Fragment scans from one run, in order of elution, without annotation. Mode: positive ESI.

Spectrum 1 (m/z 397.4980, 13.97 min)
- +++ [> 50 %]: 377.3074,311.2434,378.2465,312.2718,293.2187,159.0716,379.2719
- ++ [10–50 %]: 285.1402,187.1319,269.1437

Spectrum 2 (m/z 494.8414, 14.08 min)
- +++ [> 50 %]: 270.3129
- + [≤ 10 %]: 475.2903,242.2349,478.4782,268.2888,436.1469,455.1236,476.2676,243.2762

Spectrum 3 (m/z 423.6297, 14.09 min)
- +++ [> 50 %]: 407.3382,405.2848,305.2537,299.2170
- ++ [10–50 %]: 406.2802,365.3113,402.7782,289.2350,352.1493,297.2731

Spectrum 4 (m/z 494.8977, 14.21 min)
- +++ [> 50 %]: 270.3330
- ++ [10–50 %]: 298.3071,283.1810,453.1021,242.1697,478.3248,393.3293
- + [≤ 10 %]: 477.3880,449.3933,476.3911

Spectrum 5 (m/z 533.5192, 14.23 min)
- +++ [> 50 %]: 431.2688,372.2314
- ++ [10–50 %]: 373.2243,432.2447,415.2342,371.3206,388.1831
- + [≤ 10 %]: 475.2471,255.1214,374.2565

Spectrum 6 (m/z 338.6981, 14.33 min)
- +++ [> 50 %]: 303.3367,321.2906
- ++ [10–50 %]: 322.3435,304.3029,149.1353,135.1336
- + [≤ 10 %]: 191.1372,163.1514,254.1228,153.1116

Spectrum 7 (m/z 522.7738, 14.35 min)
- +++ [> 50 %]: 298.3339,270.3274
- ++ [10–50 %]: 271.3049,299.3394
- + [≤ 10 %]: 296.3538

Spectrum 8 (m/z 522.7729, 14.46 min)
- +++ [> 50 %]: 298.3238,270.3116
- ++ [10–50 %]: 299.3389
- + [≤ 10 %]: 255.1983,296.2678,417.2858,268.3260,418.1783,374.2307,477.2370

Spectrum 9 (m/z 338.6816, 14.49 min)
- +++ [> 50 %]: 321.3054
- ++ [10–50 %]: 303.2614,191.1660,139.0362,322.3062,254.1259,282.2008,163.1669,194.0222
- + [≤ 10 %]: 223.1049

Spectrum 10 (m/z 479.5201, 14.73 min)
- +++ [> 50 %]: 197.0570
- ++ [10–50 %]: 463.4558,462.2463,393.2155,185.0401,451.2869,275.0228,433.2965,166.1780,385.7719

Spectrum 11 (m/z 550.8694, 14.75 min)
- +++ [> 50 %]: 298.3506
- ++ [10–50 %]: 535.3270,299.3073
- + [≤ 10 %]: 491.3260,535.5718,533.1976,296.2807,377.4080,534.6033,390.1826

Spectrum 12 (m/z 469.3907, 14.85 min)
- +++ [> 50 %]: 451.0089,270.2972,433.2583
- ++ [10–50 %]: 251.0218,411.2717,215.0529,211.0530,434.3872,321.0529,436.0841

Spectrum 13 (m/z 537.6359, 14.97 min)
- +++ [> 50 %]: 255.0991
- ++ [10–50 %]: 197.1057,256.1184
- + [≤ 10 %]: 213.0540,497.1227,464.3529

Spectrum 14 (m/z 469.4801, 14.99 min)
- +++ [> 50 %]: 451.2953
- ++ [10–50 %]: 283.1048,452.2697,435.2483,433.2509,420.2361,392.1960,426.3006,450.5003,407.3304

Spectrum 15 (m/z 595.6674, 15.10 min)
- +++ [> 50 %]: 313.1574
- ++ [10–50 %]: 255.1210,271.1059,314.1719
- + [≤ 10 %]: 256.1093,213.1071,272.1070

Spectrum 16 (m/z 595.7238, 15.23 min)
- +++ [> 50 %]: 313.1711
- ++ [10–50 %]: 255.0990,314.1310,271.1059
- + [≤ 10 %]: 256.1411,272.1423,577.2830,213.0472

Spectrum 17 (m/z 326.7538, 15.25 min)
- +++ [> 50 %]: 186.1808
- ++ [10–50 %]: 199.0061,187.2227
- + [≤ 10 %]: 231.0855,184.0581,230.1282,307.2008,213.1067,263.0218

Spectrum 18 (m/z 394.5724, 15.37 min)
- +++ [> 50 %]: 134.0822,323.2252
- ++ [10–50 %]: 322.2273,324.2106,268.1346,135.0681
- + [≤ 10 %]: 269.1319,282.1433,335.2588,308.0836

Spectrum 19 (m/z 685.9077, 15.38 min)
- +++ [> 50 %]: 515.3041,668.4669,684.3875,647.6118,641.2098,630.4286,405.2097
- ++ [10–50 %]: 649.4912,606.7092,569.3033

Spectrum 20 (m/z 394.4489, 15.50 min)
- +++ [> 50 %]: 268.1391
- ++ [10–50 %]: 269.1389,134.0774,267.1531,335.2621,323.2280
- + [≤ 10 %]: 336.2119,251.1455,322.2947,211.0902

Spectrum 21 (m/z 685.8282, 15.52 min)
- +++ [> 50 %]: 640.3040,599.1566,669.3641,641.3181
- ++ [10–50 %]: 371.2367,515.3419,668.0909,428.9139,399.3657,345.9908

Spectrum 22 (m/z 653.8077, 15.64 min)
- +++ [> 50 %]: 371.2138
- ++ [10–50 %]: 313.1661,329.1106,372.1742,271.1288
- + [≤ 10 %]: 314.2042,330.2000,331.2065,373.2121,595.3934

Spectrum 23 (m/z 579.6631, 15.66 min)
- +++ [> 50 %]: 519.3797
- ++ [10–50 %]: 297.1246,520.4374,461.3776,521.3613,298.0917
- + [≤ 10 %]: 239.1062,237.1632,477.4098,533.2653

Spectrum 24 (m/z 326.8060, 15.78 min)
- +++ [> 50 %]: 186.2217
- ++ [10–50 %]: 187.2254,199.0122
- + [≤ 10 %]: 231.0760,230.0711,158.8903,295.1158,212.9945,184.1891,293.0504

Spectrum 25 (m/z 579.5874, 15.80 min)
- +++ [> 50 %]: 519.3862,297.1044
- ++ [10–50 %]: 547.5054,533.2137,560.4139,535.3994,520.3068,406.2593,521.2761,562.3474

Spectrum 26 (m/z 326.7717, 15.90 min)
- +++ [> 50 %]: 186.1841
- ++ [10–50 %]: 187.2253,199.0237,231.1211
- + [≤ 10 %]: 230.0090,295.0409,312.9979,131.0099,246.0640,242.0221

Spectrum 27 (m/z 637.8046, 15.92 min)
- +++ [> 50 %]: 577.4047
- ++ [10–50 %]: 355.1772,578.3792,519.3573,297.1280,295.1725
- + [≤ 10 %]: 356.1600,579.4236,520.4167,621.2357

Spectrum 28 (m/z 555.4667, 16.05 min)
- +++ [> 50 %]: 519.4030
- ++ [10–50 %]: 520.3812,461.3832
- + [≤ 10 %]: 273.0775,521.3182,237.1171,462.3476,536.2695,511.2546

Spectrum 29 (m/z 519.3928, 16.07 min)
- +++ [> 50 %]: 477.3508,237.0637
- ++ [10–50 %]: 478.3228,473.2992,451.2495
- + [≤ 10 %]: 517.3694,238.0989,474.2918,348.1157,461.4824

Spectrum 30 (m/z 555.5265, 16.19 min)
- +++ [> 50 %]: 519.3738
- ++ [10–50 %]: 520.3562,461.3128
- + [≤ 10 %]: 521.4196,371.1958,273.0573,511.3061,537.4214

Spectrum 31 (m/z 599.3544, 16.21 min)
- +++ [> 50 %]: 313.1542
- ++ [10–50 %]: 597.4147,255.1196,314.1299
- + [≤ 10 %]: 555.3169,271.1546,323.2130,563.1919,341.0479,540.2613

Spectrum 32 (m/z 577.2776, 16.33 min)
- +++ [> 50 %]: 535.3727,295.1488
- ++ [10–50 %]: 575.3710,536.3777,253.1028,237.1001,296.1483
- + [≤ 10 %]: 393.1744,537.3457,533.2385

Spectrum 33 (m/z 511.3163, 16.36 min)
- +++ [> 50 %]: 327.1318,283.1890
- ++ [10–50 %]: 467.1031,494.3730,256.1949,465.1020,495.4026,491.3919,413.0877,285.2251

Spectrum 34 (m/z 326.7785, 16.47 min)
- +++ [> 50 %]: 186.2110
- ++ [10–50 %]: 231.0114,199.0116,187.1751,230.0445
- + [≤ 10 %]: 295.0901,283.0850,131.0486,229.0239,246.0895

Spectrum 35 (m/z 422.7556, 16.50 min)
- +++ [> 50 %]: 336.2446,134.0637,337.2558
- ++ [10–50 %]: 296.1875,322.2095,148.1170,350.2875,338.2639
- + [≤ 10 %]: 274.2367,377.2084

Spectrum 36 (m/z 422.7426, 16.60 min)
- +++ [> 50 %]: 336.2498
- ++ [10–50 %]: 134.1085,337.2446,296.2585,148.1197
- + [≤ 10 %]: 338.3034,350.1726,322.2779,351.2136,323.2094

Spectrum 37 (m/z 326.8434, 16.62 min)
- +++ [> 50 %]: 186.1955
- ++ [10–50 %]: 231.0692,199.0092,295.1064
- + [≤ 10 %]: 230.0542,200.1154,184.1354,299.1232,191.1042

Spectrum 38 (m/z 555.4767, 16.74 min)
- +++ [> 50 %]: 275.0538,327.0948
- ++ [10–50 %]: 511.1603,311.2445,371.2384,405.2000,299.1873,372.2600,536.2336,539.3635

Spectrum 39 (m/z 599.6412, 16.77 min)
- +++ [> 50 %]: 415.2867,555.2366,556.2667,581.2204,563.3286
- ++ [10–50 %]: 423.1978,470.0951,305.1697,536.7717,553.3907

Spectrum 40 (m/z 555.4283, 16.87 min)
- +++ [> 50 %]: 327.1202
- ++ [10–50 %]: 511.2028,536.3611,539.1784,372.2698,301.1546,538.4496,317.1341,298.2382,553.3464

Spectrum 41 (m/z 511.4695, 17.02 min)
- +++ [> 50 %]: 327.1935,495.3126,283.1141
- ++ [10–50 %]: 467.1791,397.1533,256.1837,467.3249,493.2445,283.2640,335.0875

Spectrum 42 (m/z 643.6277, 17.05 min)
- +++ [> 50 %]: 551.2640,599.1558
- ++ [10–50 %]: 626.2905,609.1636,431.3209,625.4523,415.2142,555.1309,600.3018,305.1468

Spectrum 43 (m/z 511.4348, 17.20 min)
- +++ [> 50 %]: 283.1756,327.1967,494.5093
- ++ [10–50 %]: 467.2415,493.3646,228.2091,256.2082,465.3656,284.1217,495.3213

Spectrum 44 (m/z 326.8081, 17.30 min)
- +++ [> 50 %]: 186.2068
- ++ [10–50 %]: 199.0066,187.2175
- + [≤ 10 %]: 295.0700,230.0773,231.1133,191.0066,184.2225,309.1518,183.1468

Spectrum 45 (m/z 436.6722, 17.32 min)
- +++ [> 50 %]: 350.2914,336.2441
- ++ [10–50 %]: 134.0789,351.3312,337.2313,239.0946,162.1176,195.0976,352.1746,322.2286

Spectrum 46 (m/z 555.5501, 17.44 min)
- +++ [> 50 %]: 521.4101,511.2666
- ++ [10–50 %]: 372.0638,521.1371,300.2400,537.5391,282.9915,537.2556,463.3968,538.5743

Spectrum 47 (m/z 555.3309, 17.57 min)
- +++ [> 50 %]: 521.3676,511.1895,371.2059,536.3868
- ++ [10–50 %]: 514.2869,537.1978,409.6795,372.2111,413.7408,513.2181

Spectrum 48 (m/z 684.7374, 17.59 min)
- +++ [> 50 %]: 429.0249
- ++ [10–50 %]: 430.0227,355.0448,431.0573
- + [≤ 10 %]: 358.9172,268.8999,356.0669,375.0863,357.0541,324.8746

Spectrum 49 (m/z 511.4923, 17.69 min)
- +++ [> 50 %]: 327.1771,495.3414,494.4928,256.2482,492.7438,283.0410
- ++ [10–50 %]: 328.0418,284.2211,467.1586,301.2684

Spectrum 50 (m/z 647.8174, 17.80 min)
- +++ [> 50 %]: 441.2946
- ++ [10–50 %]: 591.3241,385.1479,442.2602,347.1645,592.3306,329.1138,235.0616,291.0410
- + [≤ 10 %]: 386.1637

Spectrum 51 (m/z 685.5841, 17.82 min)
- +++ [> 50 %]: 429.0163
- ++ [10–50 %]: 430.0257,431.0260,355.0267,666.6393,667.6863,667.4114,358.8929
- + [≤ 10 %]: 666.3227,683.4123

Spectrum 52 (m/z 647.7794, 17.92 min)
- +++ [> 50 %]: 441.2684
- ++ [10–50 %]: 591.2971,385.2021,442.2541,347.1651,592.3356,329.1618,386.2157,291.0691,235.0418

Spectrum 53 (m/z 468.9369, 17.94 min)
- +++ [> 50 %]: 467.1627,328.1479,339.1729,433.2182,299.2158,337.1469,335.0977,327.1653
- ++ [10–50 %]: 440.3150,312.1284

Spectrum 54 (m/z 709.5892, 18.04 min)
- +++ [> 50 %]: 693.2760
- ++ [10–50 %]: 695.2769,694.2828,663.4122,653.3091,655.2647,664.3416
- + [≤ 10 %]: 607.3305,639.1111,703.8982

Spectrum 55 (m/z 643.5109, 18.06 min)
- +++ [> 50 %]: 635.8044,629.7543,630.6324,636.2424,623.3967,477.2406,633.5861,624.9925,427.1155,578.5630

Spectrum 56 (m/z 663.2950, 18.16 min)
- +++ [> 50 %]: 607.3140,551.2960,495.2786
- ++ [10–50 %]: 552.3450,549.2865,608.2751,496.1748,336.1398
- + [≤ 10 %]: 337.1266,550.2299

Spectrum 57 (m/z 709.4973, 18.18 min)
- +++ [> 50 %]: 693.2723
- ++ [10–50 %]: 695.2816,694.2666,663.4271,653.2053,608.3610,571.0974,694.6259,665.2375,693.5282

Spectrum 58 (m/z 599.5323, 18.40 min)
- +++ [> 50 %]: 467.2409,582.2542,555.1252,560.2107
- ++ [10–50 %]: 538.8905,552.0055,423.2126,591.3656,384.2718,576.0363

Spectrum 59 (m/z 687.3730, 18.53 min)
- +++ [> 50 %]: 595.9122,668.3440,644.3270,669.3381
- ++ [10–50 %]: 641.7016,685.6913,667.5133,615.6138,656.0869,597.4281

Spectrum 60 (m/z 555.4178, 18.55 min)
- +++ [> 50 %]: 362.7628,455.1684,496.2667,511.1364,456.2013
- ++ [10–50 %]: 553.7095,538.2434,361.8427,493.0567,457.1151

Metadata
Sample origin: Fungi
Instrument: amaZon X
Preparation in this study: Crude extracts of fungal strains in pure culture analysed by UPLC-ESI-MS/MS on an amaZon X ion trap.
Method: UPLC-ESI-MS/MS, amaZon X
Material: crude extract of pure fungal culture
Setting: root endosphere isolate
Dataset: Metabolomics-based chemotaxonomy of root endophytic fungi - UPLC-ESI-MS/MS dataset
